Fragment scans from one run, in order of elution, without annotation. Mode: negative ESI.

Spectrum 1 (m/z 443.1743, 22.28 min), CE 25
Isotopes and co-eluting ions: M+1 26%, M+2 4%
ions = [
    (202.0440,6),
    (202.0497,5),
    (202.0788,100),
    (202.1013,10),
    (202.1073,6)
]

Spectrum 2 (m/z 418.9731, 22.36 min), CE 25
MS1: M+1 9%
ions = [
    (202.0788,100),
    (202.1013,11),
    (218.9862,4)
]

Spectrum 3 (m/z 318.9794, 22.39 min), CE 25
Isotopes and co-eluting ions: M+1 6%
ions = [
    (118.9923,39),
    (168.9893,100),
    (202.0788,58),
    (202.1012,6),
    (318.9797,72)
]

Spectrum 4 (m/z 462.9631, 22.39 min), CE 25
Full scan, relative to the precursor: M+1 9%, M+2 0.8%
ions = [
    (168.9893,7),
    (202.0433,5),
    (202.0788,100),
    (202.1011,9),
    (202.1077,5),
    (218.9863,7),
    (418.9743,9)
]

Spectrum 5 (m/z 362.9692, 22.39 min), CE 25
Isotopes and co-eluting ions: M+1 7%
ions = [
    (118.9923,13),
    (168.9893,38),
    (202.0788,100),
    (202.1012,12),
    (202.1075,6),
    (318.9797,41)
]

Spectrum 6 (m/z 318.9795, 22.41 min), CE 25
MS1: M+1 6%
ions = [
    (118.9923,43),
    (168.9893,99),
    (169.9927,6),
    (202.0439,5),
    (202.0788,100),
    (202.1010,11),
    (202.1075,7),
    (318.9798,75)
]

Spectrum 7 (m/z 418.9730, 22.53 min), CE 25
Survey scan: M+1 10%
ions = [
    (168.9891,4),
    (202.0788,100),
    (202.1012,11),
    (202.1073,4),
    (418.9742,7)
]

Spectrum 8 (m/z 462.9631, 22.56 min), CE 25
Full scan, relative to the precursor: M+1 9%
ions = [
    (168.9893,9),
    (202.0501,7),
    (202.0788,100),
    (202.1010,10),
    (202.1075,4),
    (202.8887,6),
    (218.9862,11),
    (418.9739,15)
]

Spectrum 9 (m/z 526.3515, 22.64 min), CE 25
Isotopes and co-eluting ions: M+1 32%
ions = [
    (202.0444,5),
    (202.0499,7),
    (202.0788,100),
    (202.1011,10),
    (202.1074,5),
    (466.3312,19)
]

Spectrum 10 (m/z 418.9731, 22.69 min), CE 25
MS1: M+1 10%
ions = [
    (168.9892,5),
    (202.0435,6),
    (202.0788,100),
    (202.1011,11),
    (202.1077,5),
    (218.9864,6),
    (418.9737,8)
]

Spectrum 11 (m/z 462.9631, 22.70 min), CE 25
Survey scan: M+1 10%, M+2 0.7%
ions = [
    (168.9893,12),
    (202.0502,8),
    (202.0788,100),
    (202.1011,11),
    (218.9862,9),
    (418.9742,14)
]

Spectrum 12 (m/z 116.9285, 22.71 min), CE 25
ions = [
    (73.0290,9),
    (99.9255,56),
    (116.9282,100)
]

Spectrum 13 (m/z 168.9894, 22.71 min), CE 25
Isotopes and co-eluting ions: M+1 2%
ions = [
    (53.9530,3),
    (54.9836,3),
    (55.9318,4),
    (71.9590,4),
    (161.9220,4),
    (168.9893,100)
]

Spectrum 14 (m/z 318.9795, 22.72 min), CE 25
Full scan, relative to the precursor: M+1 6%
ions = [
    (118.9923,42),
    (168.9893,92),
    (169.9925,6),
    (202.0788,100),
    (202.1011,11),
    (202.1075,6),
    (318.9797,59)
]

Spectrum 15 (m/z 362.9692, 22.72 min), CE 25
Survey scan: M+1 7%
ions = [
    (118.9923,20),
    (168.9893,57),
    (202.0788,100),
    (202.1009,10),
    (202.1075,5),
    (318.9797,58)
]

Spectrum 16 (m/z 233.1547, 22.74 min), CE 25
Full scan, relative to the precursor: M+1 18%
ions = [
    (202.0788,100),
    (202.1013,10),
    (202.1073,4),
    (233.1549,29)
]

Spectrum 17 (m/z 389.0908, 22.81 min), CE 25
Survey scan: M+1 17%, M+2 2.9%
ions = [
    (79.9570,5),
    (202.0788,100),
    (202.1012,10),
    (202.1078,5),
    (389.0920,10)
]

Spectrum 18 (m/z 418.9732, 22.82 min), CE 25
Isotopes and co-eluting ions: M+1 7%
ions = [
    (168.9893,6),
    (202.0788,100),
    (202.1011,9),
    (202.1076,6),
    (418.9741,6)
]

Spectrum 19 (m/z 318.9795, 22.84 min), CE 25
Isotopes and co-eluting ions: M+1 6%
ions = [
    (118.9923,42),
    (168.9893,100),
    (202.0788,61),
    (202.1013,8),
    (318.9798,81)
]

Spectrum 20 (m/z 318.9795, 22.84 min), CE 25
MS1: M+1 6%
ions = [
    (118.9924,38),
    (168.9893,97),
    (169.9926,6),
    (202.0788,100),
    (202.0959,13),
    (202.1010,11),
    (202.1076,6),
    (318.9796,71)
]

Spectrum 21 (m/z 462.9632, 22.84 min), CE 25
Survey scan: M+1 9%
ions = [
    (168.9893,4),
    (202.0788,100),
    (202.1012,10),
    (202.1074,5),
    (202.8873,4),
    (218.9863,5),
    (418.9741,6)
]

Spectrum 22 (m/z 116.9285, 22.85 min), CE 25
ions = [
    (73.0291,11),
    (99.9255,50),
    (116.9282,100)
]

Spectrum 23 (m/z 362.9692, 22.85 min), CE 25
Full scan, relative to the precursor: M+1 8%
ions = [
    (118.9923,14),
    (168.9893,42),
    (202.0788,100),
    (202.1012,12),
    (202.1075,6),
    (318.9798,33)
]

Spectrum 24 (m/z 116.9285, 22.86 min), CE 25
ions = [
    (73.0290,11),
    (99.9255,60),
    (100.9256,11),
    (116.9282,100)
]

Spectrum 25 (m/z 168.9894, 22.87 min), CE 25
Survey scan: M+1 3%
ions = [
    (57.0188,3),
    (80.0094,3),
    (124.8777,3),
    (168.9893,100)
]

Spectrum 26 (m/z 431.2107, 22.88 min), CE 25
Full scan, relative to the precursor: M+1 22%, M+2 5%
ions = [
    (202.0437,7),
    (202.0788,100),
    (202.1012,10),
    (202.1074,5),
    (431.2115,16)
]

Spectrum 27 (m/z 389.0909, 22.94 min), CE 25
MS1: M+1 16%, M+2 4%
ions = [
    (79.9569,4),
    (202.0500,7),
    (202.0788,100),
    (202.1010,9),
    (202.1074,4),
    (389.0916,13)
]

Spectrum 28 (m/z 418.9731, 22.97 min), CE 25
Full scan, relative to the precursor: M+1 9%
ions = [
    (168.9893,7),
    (202.0788,100),
    (202.1012,9),
    (202.1074,5),
    (218.9863,7),
    (418.9744,9)
]

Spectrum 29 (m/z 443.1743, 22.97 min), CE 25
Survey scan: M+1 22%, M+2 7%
ions = [
    (202.0788,100),
    (202.1009,10),
    (443.1754,16)
]

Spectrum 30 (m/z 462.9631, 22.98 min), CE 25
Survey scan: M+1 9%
ions = [
    (168.9893,11),
    (202.0788,100),
    (202.1013,10),
    (202.1074,4),
    (218.9862,12),
    (418.9739,16)
]

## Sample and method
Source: Homo sapiens
Instrument: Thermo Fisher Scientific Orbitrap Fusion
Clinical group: maternal vitamin D sufficient (25-D >45 ng/mL)
Material: infant stool
Extract: methanol
Sample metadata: chromatography: Reversed phase; Phenomenex Luna C18 (100 mm x 1 mm, 3-micron, 100 angstrom Pore); vitamin d status: High; sample source: Infant Stool MS Ionization
Data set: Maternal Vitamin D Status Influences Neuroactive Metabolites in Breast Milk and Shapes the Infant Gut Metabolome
